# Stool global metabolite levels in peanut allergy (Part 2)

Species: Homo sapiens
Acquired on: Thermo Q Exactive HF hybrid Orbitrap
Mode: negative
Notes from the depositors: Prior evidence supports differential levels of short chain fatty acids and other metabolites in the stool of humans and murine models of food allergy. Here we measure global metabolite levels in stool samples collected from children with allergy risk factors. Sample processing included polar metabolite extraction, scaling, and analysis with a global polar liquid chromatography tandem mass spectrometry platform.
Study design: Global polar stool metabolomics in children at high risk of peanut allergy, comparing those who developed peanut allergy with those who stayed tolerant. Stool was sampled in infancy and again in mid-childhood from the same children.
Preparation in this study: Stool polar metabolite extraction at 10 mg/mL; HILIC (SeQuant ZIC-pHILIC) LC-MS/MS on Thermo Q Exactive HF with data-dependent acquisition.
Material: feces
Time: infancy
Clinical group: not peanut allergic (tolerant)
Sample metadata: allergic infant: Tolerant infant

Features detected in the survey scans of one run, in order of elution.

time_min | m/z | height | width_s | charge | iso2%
7.07 | 294.1016 | 4.9e4 | 31 | - | -
7.07 | 254.0667 | 4.6e4 | 18 | - | -
7.10 | 160.0972 | 7.9e4 | 15 | - | -
7.10 | 85.0284 | 5.3e4 | 27 | - | -
7.10 | 166.0776 | 4.4e4 | 11 | - | -
7.10 | 379.1720 | 3.9e4 | 14 | - | -
7.12 | 305.0776 | 7.7e4 | 14 | - | -
7.12 | 310.0866 | 6.6e4 | 27 | - | -
7.12 | 131.0706 | 6.5e4 | 19 | - | -
7.12 | 242.1033 | 5.6e4 | 14 | - | -
7.12 | 143.0707 | 5.6e4 | 5 | - | -
7.12 | 74.0236 | 5.3e4 | 7 | - | -
7.12 | 129.0550 | 4.6e4 | 32 | - | -
7.12 | 154.0505 | 4.3e4 | 7 | - | -
7.14 | 101.0234 | 7.1e4 | 6 | - | -
7.14 | 375.0667 | 5.9e4 | 12 | - | -
7.14 | 156.0661 | 5.6e4 | 24 | - | -
7.14 | 114.9355 | 5.4e4 | 16 | - | -
7.14 | 296.0806 | 5.1e4 | 8 | - | -
7.14 | 174.0403 | 4.4e4 | 12 | - | -
7.14 | 143.0341 | 4.2e4 | 20 | - | -
7.14 | 80.9641 | 3.8e4 | 14 | - | -
7.17 | 203.1032 | 2.2e5 | 25 | - | -
7.17 | 260.0209 | 1.4e5 | 25 | - | -
7.17 | 186.0446 | 1.3e5 | 8 | - | -
7.17 | 115.0756 | 1.1e5 | 20 | - | -
7.17 | 347.0883 | 1.1e5 | 22 | 1 | -
7.17 | 312.0772 | 8.3e4 | 12 | - | -
7.17 | 264.0910 | 7.8e4 | 15 | - | -
7.17 | 95.9790 | 7.0e4 | 18 | - | -
7.17 | 353.1450 | 6.8e4 | 15 | - | -
7.17 | 200.0556 | 6.3e4 | 10 | - | -
7.17 | 256.2359 | 5.3e4 | 8 | - | -
7.17 | 258.0788 | 5.1e4 | 6 | - | -
7.17 | 217.0351 | 5.1e4 | 6 | - | -
7.17 | 261.0159 | 4.8e4 | 4 | - | -
7.17 | 261.0616 | 4.8e4 | 8 | - | -
7.17 | 94.9960 | 4.4e4 | 17 | - | -
7.17 | 100.0030 | 4.3e4 | 19 | - | -
7.17 | 128.0344 | 4.3e4 | 17 | - | -
7.17 | 179.0552 | 4.2e4 | 10 | - | -
7.17 | 187.0242 | 3.9e4 | 15 | - | -
7.17 | 251.0776 | 3.9e4 | 9 | - | -
7.18 | 87.0078 | 2.2e5 | 24 | - | -
7.18 | 165.0218 | 1.7e5 | 9 | - | -
7.18 | 121.0286 | 1.6e5 | 22 | - | -
7.18 | 159.0292 | 1.2e5 | 16 | - | -
7.18 | 116.0709 | 1.1e5 | 18 | - | -
7.18 | 123.9013 | 6.8e4 | 6 | - | -
7.18 | 181.0502 | 6.0e4 | 8 | - | -
7.18 | 163.0608 | 6.0e4 | 18 | - | -
7.18 | 115.0390 | 4.8e4 | 26 | - | -
7.20 | 233.0835 | 1.8e5 | 15 | - | -
7.20 | 172.0607 | 1.6e5 | 28 | - | -
7.20 | 244.1300 | 1.1e5 | 22 | - | -
7.20 | 268.9973 | 1.0e5 | 16 | - | -
7.20 | 177.0760 | 8.1e4 | 17 | - | -
7.20 | 157.0124 | 7.2e4 | 18 | - | -
7.20 | 427.0743 | 6.8e4 | 33 | - | -
7.20 | 143.0342 | 4.8e4 | 15 | - | -
7.20 | 234.1689 | 4.4e4 | 19 | - | -
7.20 | 96.9758 | 4.2e4 | 12 | - | -
7.20 | 334.0592 | 4.0e4 | 10 | - | -
7.20 | 270.1095 | 3.9e4 | 14 | - | -
7.23 | 152.0426 | 1.1e5 | 17 | - | -
7.23 | 146.0451 | 8.6e4 | 12 | - | -
7.23 | 103.9980 | 5.2e4 | 40 | - | -
7.23 | 232.0869 | 5.1e4 | 9 | - | -
7.23 | 245.0665 | 4.9e4 | 18 | - | -
7.23 | 189.0568 | 4.7e4 | 8 | - | -
7.23 | 221.0118 | 4.0e4 | 5 | - | -
7.25 | 172.0611 | 1.1e5 | 14 | - | -
7.25 | 94.9628 | 4.7e4 | 32 | - | -
7.25 | 201.0513 | 4.6e4 | 6 | - | -
7.28 | 125.0460 | 1.3e5 | 15 | - | -
7.28 | 90.9702 | 1.2e5 | 36 | - | -
7.28 | 304.6136 | 6.8e4 | 12 | - | -
7.28 | 85.0284 | 4.9e4 | 15 | - | -
7.28 | 102.0550 | 4.6e4 | 21 | - | -
7.28 | 205.0350 | 4.4e4 | 18 | - | -
7.28 | 136.0689 | 4.2e4 | 9 | - | -
7.28 | 292.1085 | 4.1e4 | 9 | - | -
7.28 | 249.0617 | 4.1e4 | 7 | - | -
7.30 | 107.0494 | 1.9e5 | 19 | - | -
7.30 | 186.0451 | 1.5e5 | 12 | - | -
7.30 | 159.0293 | 8.4e4 | 13 | - | -
7.30 | 106.0411 | 5.8e4 | 10 | - | -
7.30 | 246.9917 | 5.8e4 | 10 | - | -
7.30 | 485.1668 | 5.5e4 | 15 | - | -
7.33 | 107.0492 | 1.9e5 | 12 | - | -
7.33 | 293.1051 | 1.8e5 | 12 | - | -
7.33 | 165.0222 | 1.6e5 | 13 | - | -
7.33 | 71.0127 | 1.1e5 | 21 | - | -
7.33 | 191.0554 | 8.8e4 | 37 | - | -
7.33 | 115.0755 | 8.7e4 | 12 | - | -
7.33 | 176.5411 | 7.6e4 | 6 | - | -
7.33 | 443.1924 | 6.9e4 | 11 | 1 | -
7.33 | 143.0707 | 5.7e4 | 13 | - | -
7.33 | 200.0559 | 5.7e4 | 9 | - | -
7.33 | 217.0826 | 5.4e4 | 22 | - | -
7.33 | 141.0185 | 5.1e4 | 11 | - | -
7.33 | 145.0497 | 4.2e4 | 4 | - | -
7.33 | 73.0397 | 4.2e4 | 18 | - | -
7.35 | 125.0461 | 1.1e5 | 6 | - | -
7.35 | 146.0452 | 7.9e4 | 7 | - | -
7.35 | 129.0183 | 6.1e4 | 6 | - | -
7.35 | 235.1700 | 5.8e4 | 11 | - | -
7.35 | 122.9667 | 4.9e4 | 22 | - | -
7.35 | 103.9980 | 4.6e4 | 21 | - | -
7.35 | 124.0004 | 3.8e4 | 6 | - | -
7.37 | 121.0286 | 1.7e5 | 15 | 1 | -
7.37 | 242.0792 | 6.1e4 | 14 | - | -
7.37 | 92.0205 | 6.1e4 | 41 | - | -
7.37 | 166.9567 | 5.6e4 | 25 | - | -
7.37 | 94.9963 | 4.7e4 | 25 | - | -
7.40 | 229.0826 | 5.8e4 | 25 | - | -
7.42 | 362.0966 | 1.2e5 | 16 | - | -
7.42 | 129.0185 | 6.5e4 | 8 | - | -
7.42 | 173.0811 | 3.8e4 | 14 | - | -
7.44 | 101.0598 | 6.3e4 | 27 | - | -
7.44 | 137.5410 | 5.9e4 | 18 | - | -
7.44 | 233.0962 | 5.6e4 | 16 | - | -
7.44 | 267.1098 | 4.4e4 | 24 | - | -
7.47 | 88.0393 | 9.2e4 | 41 | - | -
7.47 | 243.0480 | 8.5e4 | 17 | - | -
7.47 | 196.0903 | 4.9e4 | 11 | - | -
7.47 | 321.1089 | 4.3e4 | 19 | - | -
7.47 | 389.1199 | 4.0e4 | 15 | - | -
7.47 | 210.0880 | 3.9e4 | 10 | - | -
7.49 | 174.0766 | 1.6e5 | 25 | - | -
7.49 | 258.0829 | 8.1e4 | 17 | - | -
7.49 | 123.9014 | 6.7e4 | 54 | - | -
7.49 | 259.0798 | 4.9e4 | 14 | - | -
7.49 | 187.0715 | 4.8e4 | 14 | - | -
7.49 | 93.0001 | 3.9e4 | 4 | - | -
7.51 | 130.1128 | 2.1e5 | 6 | - | -
7.51 | 300.0936 | 1.7e5 | 21 | 1 | -
7.51 | 181.0792 | 1.3e5 | 19 | - | -
7.51 | 210.0250 | 8.3e4 | 15 | - | -
7.51 | 143.0706 | 7.0e4 | 10 | - | -
7.51 | 101.0234 | 6.8e4 | 27 | - | -
7.51 | 125.0348 | 4.6e4 | 6 | - | -
7.51 | 150.0553 | 4.4e4 | 14 | - | -
7.53 | 234.0803 | 9.9e4 | 17 | - | -
7.53 | 137.5413 | 7.4e4 | 10 | - | -
7.53 | 129.0549 | 4.9e4 | 34 | - | -
7.53 | 236.0045 | 4.7e4 | 16 | - | -
7.56 | 203.0182 | 7.9e4 | 17 | - | -
7.56 | 116.0707 | 7.4e4 | 24 | - | -
7.56 | 89.0380 | 7.3e4 | 29 | - | -
7.56 | 213.1126 | 6.7e4 | 14 | - | -
7.56 | 114.9351 | 4.9e4 | 12 | - | -
7.56 | 73.0171 | 3.9e4 | 26 | - | -
7.56 | 466.1649 | 3.9e4 | 25 | - | -
7.58 | 219.0771 | 2.4e5 | 24 | 1 | -
7.58 | 121.0286 | 1.5e5 | 30 | - | -
7.58 | 416.0834 | 1.3e5 | 18 | 1 | -
7.58 | 121.0247 | 8.0e4 | 15 | - | -
7.58 | 237.0726 | 6.3e4 | 12 | - | -
7.58 | 95.9789 | 6.3e4 | 31 | - | -
7.58 | 306.1194 | 4.2e4 | 11 | - | -
7.58 | 124.9833 | 3.8e4 | 11 | - | -
7.60 | 267.0834 | 1.7e5 | 15 | - | -
7.60 | 119.0454 | 1.5e5 | 12 | - | -
7.60 | 269.1382 | 8.2e4 | 19 | - | -
7.60 | 352.0673 | 6.2e4 | 18 | - | -
7.60 | 230.1144 | 6.2e4 | 27 | - | -
7.60 | 297.1189 | 5.7e4 | 15 | - | -
7.60 | 310.0965 | 5.3e4 | 10 | - | -
7.60 | 245.0292 | 5.1e4 | 14 | - | -
7.60 | 74.0317 | 4.8e4 | 22 | - | -
7.60 | 269.1026 | 4.6e4 | 13 | - | -
7.60 | 199.1699 | 4.1e4 | 15 | - | -
7.60 | 554.1751 | 4.0e4 | 17 | - | -
7.60 | 215.0822 | 3.9e4 | 11 | - | -
7.63 | 193.0713 | 2.3e5 | 17 | - | -
7.63 | 338.1180 | 2.2e5 | 6 | - | -
7.63 | 143.1070 | 2.1e5 | 46 | - | -
7.63 | 157.1227 | 1.9e5 | 27 | - | -
7.63 | 115.0756 | 1.3e5 | 26 | - | -
7.63 | 243.1235 | 1.2e5 | 47 | - | -
7.63 | 266.0142 | 9.0e4 | 17 | - | -
7.63 | 101.0599 | 8.2e4 | 10 | - | -
7.63 | 100.0519 | 6.8e4 | 11 | - | -
7.63 | 115.0392 | 5.0e4 | 26 | - | -
7.63 | 104.0169 | 4.7e4 | 20 | - | -
7.63 | 253.0925 | 3.8e4 | 7 | - | -
7.65 | 279.0845 | 2.4e5 | 14 | - | -
7.65 | 116.0344 | 2.0e5 | 10 | - | -
7.65 | 180.9923 | 1.8e5 | 12 | - | -
7.65 | 201.1129 | 1.6e5 | 13 | - | -
7.65 | 102.9949 | 1.5e5 | 15 | - | -
7.65 | 268.9804 | 1.4e5 | 13 | - | -
7.65 | 304.1224 | 9.1e4 | 14 | - | -
7.65 | 223.0569 | 8.8e4 | 14 | - | -
7.65 | 155.0013 | 8.0e4 | 10 | - | -
7.65 | 265.0190 | 7.3e4 | 15 | - | -
7.65 | 176.5414 | 6.5e4 | 18 | - | -
7.65 | 131.0836 | 6.1e4 | 11 | - | -
7.65 | 121.0573 | 5.8e4 | 12 | - | -
7.65 | 300.3481 | 5.5e4 | 17 | - | -
7.65 | 464.1127 | 5.2e4 | 11 | - | -
7.65 | 378.1164 | 4.0e4 | 7 | - | -
7.65 | 334.0516 | 4.0e4 | 12 | - | -
7.67 | 304.1037 | 1.3e5 | 10 | - | -
7.67 | 243.1351 | 4.4e4 | 7 | - | -
7.67 | 259.0684 | 4.4e4 | 10 | - | -
7.67 | 129.7351 | 4.0e4 | 8 | - | -
7.67 | 130.4392 | 4.0e4 | 11 | - | -
7.67 | 245.1396 | 3.9e4 | 7 | - | -
7.70 | 539.1278 | 2.1e5 | 9 | 1 | -
7.70 | 103.0331 | 1.1e5 | 17 | - | -
7.70 | 201.0876 | 7.3e4 | 90 | - | -
7.70 | 247.0934 | 5.1e4 | 10 | - | -
7.70 | 131.0706 | 5.0e4 | 40 | - | -
7.70 | 236.0596 | 4.7e4 | 9 | - | -
7.70 | 333.0516 | 4.6e4 | 9 | - | -
7.70 | 561.1091 | 4.5e4 | 7 | - | -
7.70 | 117.0184 | 4.1e4 | 27 | - | -
7.72 | 411.1269 | 2.0e5 | 13 | 1 | -
7.72 | 191.0304 | 1.4e5 | 9 | - | -
7.72 | 398.1025 | 1.1e5 | 10 | - | -
7.72 | 101.0598 | 9.2e4 | 12 | - | -
7.72 | 225.0876 | 9.0e4 | 14 | - | -
7.72 | 171.1384 | 7.5e4 | 57 | - | -
7.72 | 292.1039 | 7.1e4 | 20 | - | -
7.72 | 87.0079 | 6.0e4 | 13 | - | -
7.72 | 420.0851 | 5.8e4 | 9 | - | -
7.72 | 214.0020 | 5.5e4 | 6 | - | -
7.72 | 322.1143 | 4.9e4 | 19 | - | -
7.72 | 233.1544 | 4.6e4 | 37 | - | -
7.72 | 203.5157 | 4.3e4 | 10 | - | -
7.72 | 234.1692 | 4.0e4 | 10 | - | -
7.72 | 203.0671 | 3.9e4 | 9 | - | -
7.74 | 179.0377 | 1.1e5 | 12 | - | -
7.74 | 212.0172 | 1.1e5 | 12 | - | -
7.74 | 147.0657 | 1.1e5 | 15 | - | -
7.74 | 310.0793 | 8.2e4 | 11 | - | -
7.74 | 257.0778 | 7.2e4 | 10 | - | -
7.74 | 238.0719 | 7.2e4 | 13 | - | -
7.74 | 173.0812 | 6.5e4 | 12 | - | -
7.74 | 233.0562 | 5.8e4 | 9 | - | -
7.74 | 174.0588 | 5.2e4 | 27 | - | -
7.74 | 100.0520 | 5.0e4 | 10 | - | -
7.74 | 279.0604 | 4.6e4 | 10 | - | -
7.74 | 301.0317 | 3.8e4 | 10 | - | -
7.77 | 134.0483 | 1.1e5 | 11 | - | -
7.77 | 202.0466 | 9.6e4 | 12 | - | -
7.77 | 91.0389 | 8.4e4 | 29 | - | -
7.77 | 143.0707 | 8.0e4 | 25 | - | -
7.77 | 140.0537 | 7.8e4 | 7 | - | -
7.77 | 179.0371 | 7.0e4 | 9 | - | -
7.77 | 354.0378 | 5.2e4 | 23 | - | -
7.77 | 102.0551 | 4.9e4 | 16 | - | -
7.77 | 92.0204 | 4.6e4 | 59 | - | -
7.77 | 74.0317 | 4.0e4 | 12 | - | -
7.77 | 129.0314 | 3.9e4 | 7 | - | -
7.80 | 197.0675 | 1.4e5 | 19 | 1 | -
7.80 | 244.0935 | 8.9e4 | 26 | - | -
7.80 | 268.0768 | 6.8e4 | 19 | - | -
7.80 | 260.0637 | 6.7e4 | 17 | - | -
7.80 | 145.0497 | 5.8e4 | 10 | - | -
7.80 | 96.9763 | 5.3e4 | 10 | - | -
7.80 | 129.0318 | 5.3e4 | 13 | - | -
7.80 | 148.0622 | 5.1e4 | 21 | - | -
7.80 | 162.0552 | 4.5e4 | 10 | - | -
7.82 | 226.0564 | 2.0e5 | 14 | - | -
7.82 | 280.0858 | 9.4e4 | 19 | - | -
7.82 | 200.1035 | 5.2e4 | 22 | - | -
7.82 | 114.9355 | 4.7e4 | 29 | - | -
7.85 | 120.9958 | 1.6e5 | 12 | - | -
7.85 | 157.1228 | 1.6e5 | 21 | 1 | -
7.85 | 115.0755 | 9.8e4 | 28 | - | -
7.85 | 135.0304 | 9.7e4 | 15 | - | -
7.85 | 477.1722 | 8.0e4 | 19 | 1 | -
7.85 | 131.0090 | 7.1e4 | 10 | - | -
7.85 | 129.0185 | 6.1e4 | 15 | - | -
7.85 | 268.0938 | 4.9e4 | 10 | - | -
7.85 | 94.9966 | 3.9e4 | 8 | - | -
7.87 | 121.0288 | 1.5e5 | 18 | - | -
7.87 | 335.0883 | 9.2e4 | 13 | - | -
7.87 | 96.9687 | 8.2e4 | 50 | - | -
7.87 | 131.0339 | 5.6e4 | 9 | - | -
7.87 | 188.5102 | 5.0e4 | 18 | - | -
7.87 | 130.0392 | 4.9e4 | 7 | - | -
7.87 | 85.0284 | 4.7e4 | 21 | - | -
7.87 | 115.0392 | 4.6e4 | 38 | - | -
7.89 | 245.0776 | 1.9e5 | 15 | 1 | -
7.89 | 335.1153 | 1.7e5 | 12 | 1 | -
7.89 | 175.0242 | 1.4e5 | 24 | - | -
7.89 | 370.1143 | 1.4e5 | 9 | - | -
7.89 | 226.0354 | 1.1e5 | 14 | - | -
7.89 | 265.0936 | 7.0e4 | 29 | - | -
7.89 | 345.1048 | 6.9e4 | 12 | - | -
7.89 | 99.0441 | 6.9e4 | 15 | - | -
7.89 | 110.0347 | 6.8e4 | 24 | - | -
7.89 | 309.1191 | 5.8e4 | 13 | - | -
7.89 | 131.0706 | 5.0e4 | 49 | - | -
7.89 | 120.9950 | 4.7e4 | 17 | - | -
7.89 | 266.0895 | 4.7e4 | 19 | - | -
7.89 | 171.0768 | 4.6e4 | 12 | - | -
7.89 | 206.0988 | 4.3e4 | 12 | - | -
7.89 | 122.9666 | 4.2e4 | 18 | - | -
7.89 | 125.0350 | 4.1e4 | 10 | - | -
7.89 | 105.9351 | 4.0e4 | 25 | - | -
7.89 | 77.0055 | 3.8e4 | 14 | - | -
7.89 | 185.0426 | 3.8e4 | 11 | - | -
7.92 | 161.0450 | 2.4e5 | 22 | - | -
7.92 | 327.1298 | 2.1e5 | 12 | 1 | -
7.92 | 223.0971 | 9.7e4 | 15 | 1 | -
7.92 | 231.1233 | 5.3e4 | 14 | - | -
7.92 | 334.1194 | 5.1e4 | 12 | - | -
7.92 | 256.0671 | 4.9e4 | 18 | - | -
7.92 | 248.0385 | 4.6e4 | 11 | - | -
7.92 | 199.0759 | 4.5e4 | 17 | - | -
7.92 | 142.0501 | 4.3e4 | 15 | - | -
7.94 | 163.0971 | 2.0e5 | 7 | - | -
7.94 | 90.0266 | 1.1e5 | 44 | - | -
7.94 | 145.0500 | 9.5e4 | 20 | - | -
7.94 | 131.0342 | 9.4e4 | 12 | - | -
7.94 | 166.9566 | 6.8e4 | 12 | - | -
7.94 | 146.0816 | 5.5e4 | 14 | - | -
7.94 | 202.0715 | 5.3e4 | 22 | - | -
7.94 | 303.1198 | 3.9e4 | 8 | - | -
7.97 | 76.9688 | 4.6e4 | 17 | - | -
7.97 | 114.0551 | 4.4e4 | 29 | - | -
7.97 | 102.0550 | 4.1e4 | 18 | - | -
7.97 | 194.0564 | 4.1e4 | 16 | - | -
8.00 | 185.0562 | 1.7e5 | 17 | 1 | -
8.00 | 199.0970 | 1.2e5 | 22 | - | -
8.00 | 329.1452 | 7.5e4 | 13 | - | -
8.00 | 110.0351 | 7.4e4 | 15 | - | -
8.00 | 142.0503 | 7.1e4 | 13 | - | -
8.00 | 357.1401 | 6.2e4 | 12 | - | -
8.00 | 336.1348 | 5.6e4 | 16 | - | -
8.00 | 365.1351 | 5.1e4 | 19 | - | -
8.00 | 127.0392 | 4.6e4 | 19 | - | -
8.02 | 147.0292 | 1.1e5 | 17 | - | -
8.02 | 251.1148 | 5.3e4 | 15 | - | -
8.02 | 94.9961 | 4.6e4 | 34 | - | -
8.02 | 308.0982 | 4.5e4 | 13 | - | -
8.02 | 103.9978 | 3.9e4 | 32 | - | -
8.05 | 130.0588 | 1.5e5 | 15 | - | -
8.05 | 152.0346 | 1.3e5 | 15 | - | -
8.05 | 145.0329 | 9.4e4 | 11 | - | -
8.05 | 139.0063 | 7.9e4 | 13 | - | -
8.05 | 316.1763 | 4.4e4 | 19 | - | -
8.08 | 173.0926 | 8.6e4 | 21 | - | -
8.08 | 310.1142 | 8.5e4 | 11 | - | -
8.08 | 101.0234 | 8.0e4 | 38 | - | -
8.08 | 228.0718 | 5.4e4 | 13 | - | -
8.08 | 114.0552 | 4.8e4 | 26 | - | -
8.08 | 215.8371 | 4.5e4 | 11 | - | -
8.08 | 178.1145 | 4.1e4 | 18 | - | -
8.10 | 126.9042 | 1.5e5 | 13 | - | -
8.10 | 121.0286 | 1.3e5 | 8 | - | -
8.10 | 146.0767 | 1.3e5 | 16 | - | -
8.10 | 264.0876 | 1.3e5 | 13 | - | -
8.10 | 438.1339 | 6.1e4 | 22 | - | -
8.10 | 325.1614 | 6.0e4 | 13 | - | -
8.10 | 168.0407 | 5.6e4 | 13 | - | -
8.10 | 339.1464 | 5.3e4 | 11 | - | -
8.10 | 131.5393 | 4.5e4 | 10 | - | -
8.10 | 93.0003 | 4.3e4 | 16 | - | -
8.10 | 258.0983 | 4.2e4 | 18 | - | -
8.10 | 129.0550 | 4.1e4 | 14 | - | -
8.10 | 132.0908 | 4.0e4 | 14 | - | -
8.10 | 187.0581 | 3.9e4 | 13 | - | -
8.10 | 174.0404 | 3.8e4 | 13 | - | -
8.13 | 130.0599 | 1.9e5 | 25 | - | -
8.13 | 98.0235 | 1.4e5 | 15 | - | -
8.13 | 90.9702 | 1.3e5 | 44 | - | -
8.13 | 116.0345 | 1.2e5 | 11 | - | -
8.13 | 103.0391 | 1.0e5 | 17 | - | -
8.13 | 115.0756 | 1.0e5 | 33 | - | -
8.13 | 293.1048 | 8.5e4 | 13 | - | -
8.13 | 312.1298 | 6.6e4 | 12 | - | -
8.13 | 290.0701 | 6.3e4 | 18 | - | -
8.13 | 340.1244 | 4.7e4 | 10 | - | -
8.13 | 353.1565 | 4.5e4 | 8 | - | -
8.13 | 151.0396 | 3.8e4 | 19 | - | -
8.15 | 297.1203 | 1.5e5 | 12 | - | -
8.15 | 98.0238 | 1.3e5 | 15 | - | -
8.15 | 181.0501 | 7.6e4 | 20 | - | -
8.15 | 243.1234 | 7.6e4 | 17 | - | -
8.15 | 284.0887 | 7.2e4 | 11 | - | -
8.15 | 166.9567 | 5.1e4 | 29 | - | -
8.15 | 102.0551 | 4.9e4 | 17 | - | -
8.15 | 96.9765 | 4.3e4 | 23 | - | -
8.15 | 431.1120 | 4.1e4 | 15 | - | -
8.19 | 320.1611 | 1.0e5 | 11 | - | -
8.19 | 230.1029 | 8.1e4 | 23 | - | -
8.19 | 267.0984 | 5.0e4 | 17 | - | -
8.19 | 215.1031 | 5.0e4 | 28 | - | -
8.19 | 74.0236 | 4.7e4 | 15 | - | -
8.19 | 114.9355 | 3.8e4 | 11 | - | -
8.21 | 176.0559 | 1.5e5 | 21 | - | -
8.21 | 124.9657 | 1.2e5 | 14 | - | -
8.21 | 146.0138 | 9.4e4 | 15 | - | -
8.21 | 119.0579 | 9.1e4 | 12 | - | -
